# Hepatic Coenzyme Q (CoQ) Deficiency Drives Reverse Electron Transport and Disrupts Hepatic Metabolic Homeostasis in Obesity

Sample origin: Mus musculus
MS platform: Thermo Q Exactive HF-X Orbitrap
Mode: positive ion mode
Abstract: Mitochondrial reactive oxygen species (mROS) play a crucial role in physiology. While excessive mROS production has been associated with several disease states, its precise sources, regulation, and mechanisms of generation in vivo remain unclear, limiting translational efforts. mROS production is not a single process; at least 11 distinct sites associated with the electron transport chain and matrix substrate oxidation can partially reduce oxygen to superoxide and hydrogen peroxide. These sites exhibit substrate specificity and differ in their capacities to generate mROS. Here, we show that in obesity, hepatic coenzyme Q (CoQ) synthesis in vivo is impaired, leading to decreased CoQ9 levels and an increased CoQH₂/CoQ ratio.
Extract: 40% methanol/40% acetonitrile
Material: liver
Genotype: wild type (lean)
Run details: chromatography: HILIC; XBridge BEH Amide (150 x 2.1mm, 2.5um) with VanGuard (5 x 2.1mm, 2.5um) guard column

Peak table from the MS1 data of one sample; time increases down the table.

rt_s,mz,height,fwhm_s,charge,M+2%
499,395.196,2.9e4,13,-,-
499,353.946,2.5e4,10,-,-
499,139.972,1.9e4,71,-,-
499,381.080,1.9e4,23,-,-
499,254.976,1.8e4,14,-,-
499,330.098,1.6e4,12,-,-
500,186.996,4.6e4,61,-,-
500,242.064,4.0e4,6,-,-
500,347.102,3.9e4,12,-,-
500,476.307,3.7e4,189,-,-
502,202.071,5.2e4,7,-,-
503,214.003,9.5e4,5,-,-
503,240.967,7.3e4,7,-,-
503,232.071,6.1e4,7,-,-
503,112.113,4.2e4,7,-,-
503,378.960,2.1e4,22,-,-
503,300.922,1.6e4,5,-,-
505,200.975,1.7e5,8,-,-
505,254.979,6.9e4,7,-,-
505,276.961,6.0e4,7,-,-
505,234.951,4.5e4,8,-,-
505,232.997,3.8e4,7,-,-
505,340.915,3.3e4,7,-,-
505,306.939,3.3e4,8,-,-
505,235.985,2.9e4,7,-,-
505,316.954,2.4e4,7,-,-
505,195.173,1.8e4,75,-,-
506,233.114,9.0e4,6,-,-
506,205.053,7.0e4,6,-,-
506,129.053,5.5e4,32,-,-
506,181.982,2.2e4,48,-,-
507,293.103,2.1e4,55,-,-
509,204.940,9.8e4,37,-,-
509,142.035,5.6e4,79,-,-
509,274.910,4.2e4,32,-,-
509,338.145,3.2e4,7,-,-
509,156.102,3.1e4,8,-,-
509,144.064,2.0e4,27,-,-
509,340.883,1.6e4,7,-,-
510,198.989,1.1e5,40,-,-
510,320.171,9.0e4,5,-,-
510,310.904,5.2e4,33,-,-
510,144.928,4.8e4,15,-,-
510,167.049,2.3e4,59,-,-
510,318.900,2.2e4,26,-,-
511,419.098,1.6e5,5,-,-
513,144.066,1.1e5,7,-,-
513,116.986,6.5e4,64,-,-
513,241.130,4.8e4,5,-,-
513,441.080,3.5e4,5,-,-
513,241.050,2.8e4,47,-,-
513,403.133,2.7e4,5,-,-
513,98.061,2.4e4,7,-,-
514,88.040,1.8e5,9,-,-
514,275.977,6.0e4,12,-,-
514,239.983,5.9e4,11,-,-
514,232.013,4.6e4,12,-,-
514,339.931,3.5e4,9,-,-
514,315.970,2.6e4,9,-,-
514,176.983,2.4e4,52,-,-
514,193.974,2.4e4,9,-,-
514,184.046,2.2e4,53,-,-
514,166.052,2.1e4,52,-,-
514,193.132,2.0e4,94,-,-
514,231.989,1.8e4,10,-,-
514,168.150,1.8e4,55,-,-
514,185.984,1.8e4,5,-,-
514,348.994,1.7e4,7,-,-
515,116.035,1.8e5,9,-,-
515,178.123,1.4e5,141,-,-
515,199.991,1.3e5,11,-,-
515,162.009,9.5e4,71,-,-
515,213.019,7.8e4,11,-,-
515,253.995,7.5e4,9,-,-
515,230.991,6.7e4,11,-,-
515,262.142,6.3e4,4,-,-
515,145.014,5.7e4,8,-,-
515,233.967,5.2e4,9,-,-
515,306.161,4.8e4,27,-,-
515,231.084,2.7e4,31,-,-
515,120.983,2.6e4,35,-,-
515,188.997,2.5e4,11,-,-
515,74.024,2.0e4,8,-,-
515,140.032,1.9e4,56,-,-
515,333.028,1.9e4,7,-,-
515,162.969,1.6e4,38,-,-
517,179.036,1.6e5,8,-,-
517,143.995,1.1e5,61,-,-
517,187.002,6.3e4,11,-,-
517,271.968,4.9e4,11,-,-
517,164.007,3.8e4,72,-,-
517,344.985,3.6e4,30,-,-
517,235.001,3.3e4,11,-,-
517,299.938,3.0e4,11,-,-
517,232.987,2.5e4,11,-,-
517,273.963,2.1e4,10,-,-
517,175.083,2.1e4,53,-,-
517,214.954,2.0e4,42,-,-
517,405.903,1.9e4,12,-,-
518,265.887,4.9e4,18,-,-
518,145.015,4.7e4,22,-,-
518,305.955,3.4e4,12,-,-
518,139.988,2.8e4,33,-,-
518,146.948,2.7e4,44,-,-
518,293.950,2.5e4,11,-,-
518,187.004,1.8e4,31,-,-
518,141.984,1.8e4,22,-,-
520,158.997,1.4e5,50,-,-
520,302.974,5.8e4,32,-,-
520,144.951,5.6e4,18,-,-
520,147.978,5.3e4,38,-,-
520,179.126,1.8e4,67,-,-
520,234.912,1.6e4,11,-,-
521,267.885,4.5e4,16,-,-
521,170.129,3.0e4,69,-,-
521,156.964,3.0e4,6,-,-
521,178.946,2.3e4,6,-,-
521,215.126,2.3e4,44,-,-
521,157.084,2.1e4,69,-,-
521,146.949,1.9e4,17,-,-
521,196.181,1.6e4,66,-,-
522,234.918,1.3e5,35,-,-
522,177.007,1.2e5,51,-,-
522,222.005,8.4e4,56,-,-
522,263.985,1.9e4,34,-,-
524,268.894,5.6e4,32,-,-
524,326.935,3.0e4,21,-,-
524,172.944,2.8e4,38,-,-
524,238.915,2.7e4,40,-,-
524,175.986,2.2e4,66,-,-
524,416.869,1.8e4,22,-,-
524,280.926,1.7e4,33,-,-
524,449.338,1.7e4,41,-,-
524,226.988,1.6e4,26,-,-
525,198.089,2.0e5,7,-,-
525,138.968,1.4e5,65,-,-
525,202.922,1.2e5,33,-,-
525,162.929,6.1e4,36,-,-
525,286.943,4.6e4,32,-,-
525,338.968,3.9e4,37,-,-
525,320.919,3.0e4,29,-,-
525,256.965,2.9e4,42,-,-
525,362.929,2.7e4,26,-,-
525,278.908,2.5e4,30,-,-
525,181.974,2.5e4,45,-,-
525,350.897,2.3e4,30,-,-
525,368.946,2.1e4,27,-,-
525,334.865,2.0e4,30,-,-
525,102.969,2.0e4,54,-,-
525,231.098,1.9e4,13,-,-
525,374.858,1.7e4,30,-,-
526,220.971,1.3e5,36,-,-
526,244.932,8.8e4,35,-,-
526,168.946,7.1e4,33,-,-
526,249.108,4.9e4,5,-,-
526,296.957,3.7e4,33,-,-
526,179.995,3.7e4,66,-,-
526,136.074,3.4e4,43,-,-
526,297.991,3.2e4,48,-,-
526,213.970,2.9e4,43,-,-
526,245.113,2.6e4,7,-,-
526,344.880,2.5e4,20,-,-
526,130.933,2.5e4,43,-,-
526,142.006,2.4e4,64,-,-
526,386.890,1.9e4,29,-,-
528,96.958,7.0e4,40,-,-
528,146.165,3.0e4,44,-,-
528,162.006,2.4e4,58,-,-
528,261.110,2.1e4,37,-,-
528,156.979,1.8e4,67,-,-
529,560.080,1.5e5,6,-,-
529,260.053,4.4e4,6,-,-
529,171.960,2.1e4,40,-,-
531,810.134,1.3e5,7,-,-
531,249.046,3.1e4,6,-,-
531,255.981,3.0e4,47,-,-
531,266.160,2.5e4,6,-,-
531,137.984,2.4e4,37,-,-
531,140.999,2.0e4,27,-,-
532,129.103,2.2e5,124,-,-
532,229.119,1.3e5,7,-,-
532,227.064,7.8e4,6,-,-
532,140.997,5.2e4,24,-,-
532,188.056,4.6e4,6,-,-
532,141.998,3.9e4,57,-,-
532,255.182,3.1e4,56,-,-
532,309.129,2.1e4,8,-,-
532,180.150,1.9e4,70,-,-
532,183.025,1.6e4,39,-,-
534,439.143,2.1e5,6,-,-
534,349.068,1.6e5,9,-,-
534,331.111,1.6e5,6,1,-
534,414.017,1.2e5,7,-,-
534,427.044,9.9e4,7,-,-
534,446.039,9.5e4,7,-,-
534,345.127,8.9e4,6,-,-
534,468.021,8.2e4,7,-,-
534,426.010,7.5e4,7,-,-
534,490.003,5.7e4,6,-,-
534,231.066,4.0e4,65,-,-
534,395.196,2.6e4,14,-,-
534,99.979,2.4e4,48,-,-
534,195.018,1.8e4,36,-,-
535,288.106,1.3e5,7,-,-
535,218.034,1.1e5,44,-,-
535,199.039,7.5e4,50,-,-
535,176.023,4.2e4,40,-,-
535,187.058,3.7e4,28,-,-
535,409.993,3.5e4,7,-,-
535,403.151,1.7e4,12,-,-
536,568.186,1.0e5,17,1,-
536,316.189,1.8e4,39,-,-
538,519.071,8.2e4,6,-,-
538,196.145,1.8e4,78,-,-
539,345.084,2.0e5,7,-,-
539,251.995,1.8e5,7,-,-
539,328.112,1.0e5,4,-,-
539,388.999,9.6e4,6,-,-
539,110.072,7.4e4,7,-,-
539,404.175,7.1e4,10,-,-
539,332.157,6.8e4,6,-,-
539,190.048,6.8e4,6,-,-
539,270.989,6.2e4,6,-,-
539,292.971,5.3e4,7,-,-
539,155.011,5.2e4,6,-,-
539,232.950,4.2e4,7,-,-
539,140.011,3.9e4,6,-,-
539,450.084,3.8e4,11,-,-
539,257.100,3.2e4,58,-,-
539,126.103,3.1e4,31,-,-
539,287.092,1.9e4,21,-,-
540,359.125,2.0e5,113,1,-
540,152.071,1.3e5,332,-,-
540,238.967,1.2e5,7,-,-
540,468.095,1.2e5,13,1,-
540,430.162,1.0e5,39,-,-
540,458.119,9.2e4,6,-,-
540,314.953,9.1e4,7,-,-
540,229.051,5.7e4,14,-,-
540,336.935,5.4e4,6,-,-
540,144.951,5.3e4,20,-,-
540,218.975,5.1e4,7,-,-
540,156.113,4.8e4,67,-,-
540,247.129,4.6e4,8,-,-
540,164.921,4.4e4,24,-,-
540,142.939,4.1e4,9,-,-
540,129.066,3.7e4,49,-,-
540,272.980,3.0e4,6,-,-
540,166.087,2.9e4,83,-,-
540,535.165,2.7e4,6,-,-
540,457.161,2.6e4,35,-,-
540,159.077,2.3e4,16,-,-
540,303.087,2.1e4,108,-,-
540,528.199,2.1e4,37,-,-
540,254.976,1.8e4,21,-,-
540,132.066,1.8e4,13,-,-
540,228.196,1.6e4,21,-,-
542,239.002,1.9e5,16,-,-
542,338.145,7.9e4,8,-,-
542,501.199,7.2e4,22,-,-
542,296.117,5.9e4,10,-,-
542,292.139,4.5e4,7,-,-
542,157.061,4.0e4,18,-,-
542,330.098,3.9e4,35,-,-
542,572.237,3.7e4,22,-,-
542,169.059,3.4e4,37,-,-
542,259.061,3.3e4,17,-,-
542,90.056,2.8e4,51,-,-
542,427.096,2.4e4,10,-,-
542,223.097,2.2e4,32,-,-
542,488.010,2.0e4,11,-,-
542,599.236,1.9e4,15,-,-
542,643.273,1.9e4,22,-,-
542,346.233,1.8e4,32,-,-
542,402.174,1.8e4,7,-,-
542,363.164,1.6e4,7,-,-
542,329.006,1.6e4,35,-,-
543,411.104,6.9e4,6,-,-
543,170.081,2.7e4,17,-,-
543,372.319,2.6e4,39,-,-
543,442.145,2.6e4,7,-,-
543,197.989,2.1e4,24,-,-
543,199.009,1.9e4,24,-,-
543,127.076,1.8e4,38,-,-
543,784.068,1.7e4,7,-,-
543,111.056,1.7e4,73,-,-
545,200.069,2.1e5,5,-,-
545,258.110,1.9e5,13,1,-
545,374.130,1.8e5,5,-,-
545,524.059,1.3e5,5,-,-
545,428.037,1.1e5,5,-,-
545,708.082,8.7e4,7,-,-
545,345.106,6.3e4,8,-,-
545,702.063,6.3e4,5,-,-
545,128.071,5.9e4,12,-,-
545,120.012,5.8e4,7,-,-
545,230.096,4.9e4,7,-,-
545,155.071,4.1e4,46,-,-
545,210.080,4.0e4,11,-,-
545,190.108,3.8e4,11,-,-
545,182.082,3.8e4,8,-,-
545,580.016,3.8e4,10,-,-
545,330.137,3.6e4,496,-,-
545,564.050,3.6e4,11,-,-
545,346.132,2.8e4,17,-,-
545,174.113,2.8e4,30,-,-
545,221.069,2.6e4,5,-,-
545,364.143,2.5e4,10,-,-
545,310.132,2.1e4,14,-,-
545,275.095,2.0e4,14,-,-
545,120.066,1.8e4,15,-,-
545,252.123,1.6e4,56,-,-
546,379.085,1.8e5,5,-,-
546,625.116,1.6e5,7,-,-
546,420.163,1.6e5,7,-,-
546,337.143,1.3e5,10,-,-
546,148.061,1.2e5,7,-,-
546,405.010,9.6e4,4,-,-
546,266.160,8.2e4,8,-,-
546,168.066,7.9e4,5,-,-
546,84.045,7.5e4,21,-,-
546,310.114,6.6e4,7,-,-
546,646.036,6.2e4,6,-,-
546,323.102,6.2e4,5,-,-
546,243.134,6.1e4,17,-,-
546,322.071,5.8e4,7,-,-
546,334.138,5.1e4,13,-,-
546,223.046,4.8e4,10,-,-
546,408.180,4.5e4,8,-,-
546,422.036,4.4e4,4,-,-
546,288.065,4.3e4,11,-,-
546,226.108,3.9e4,14,-,-
546,131.086,3.7e4,331,-,-
546,96.045,3.7e4,8,-,-
546,328.058,3.5e4,11,-,-
546,194.103,3.5e4,46,-,-
546,126.055,3.3e4,8,-,-
546,266.106,2.6e4,29,-,-
546,154.087,2.3e4,18,-,-
546,102.056,2.2e4,22,-,-
546,284.134,2.2e4,39,-,-
546,170.118,1.8e4,64,-,-
546,132.102,1.8e4,121,-,-
546,118.066,1.8e4,89,-,-
546,72.082,1.8e4,85,-,-
546,248.095,1.8e4,8,-,-
546,324.148,1.7e4,53,-,-
546,188.092,1.6e4,44,-,-
546,183.102,1.6e4,14,-,-
548,186.076,2.1e5,7,-,-
548,652.054,1.1e5,6,-,-
548,354.140,8.6e4,19,-,-
548,144.066,7.7e4,6,-,-
548,389.240,4.6e4,6,-,-
548,172.097,4.6e4,64,-,-
548,184.074,4.4e4,12,-,-
548,674.036,3.4e4,6,-,-
548,98.061,2.1e4,14,-,-
548,142.087,1.8e4,10,-,-
549,335.074,2.2e5,4,-,-
549,262.104,9.6e4,6,-,-
549,231.027,3.3e4,9,-,-
549,213.099,2.3e4,21,-,-
549,283.045,2.3e4,24,-,-
549,235.061,2.3e4,49,-,-
549,101.060,1.7e4,43,-,-
550,226.117,1.1e5,8,-,-
550,253.009,6.2e4,6,-,-
550,204.135,5.0e4,9,-,-
550,226.211,4.7e4,324,-,-
550,274.991,2.8e4,7,-,-
550,344.114,2.1e4,91,-,-
550,130.967,2.0e4,54,-,-
550,360.148,1.8e4,63,-,-
550,336.153,1.6e4,17,-,-
552,342.070,7.3e4,6,-,-
552,195.006,6.4e4,6,-,-
552,345.127,4.7e4,7,-,-
552,404.017,4.2e4,7,-,-
552,474.174,3.9e4,6,-,-
552,466.976,3.6e4,6,-,-
552,210.074,2.3e4,101,-,-
552,125.016,1.7e4,122,-,-
552,278.106,1.7e4,61,-,-
553,390.989,9.6e4,6,-,-
553,170.058,8.4e4,7,-,-
553,284.053,5.4e4,6,-,-
553,302.064,4.1e4,6,-,-
553,412.971,2.5e4,5,-,-
555,310.176,2.8e4,10,-,-
555,179.995,1.7e4,42,-,-
556,180.088,1.3e5,4,-,-
556,204.940,4.8e4,17,-,-
556,280.092,4.2e4,32,-,-
556,268.894,2.1e4,10,-,-
556,274.911,2.0e4,8,-,-
556,221.090,1.8e4,37,-,-
557,393.018,7.0e4,5,-,-
557,202.922,4.9e4,13,-,-
557,220.971,4.9e4,17,-,-
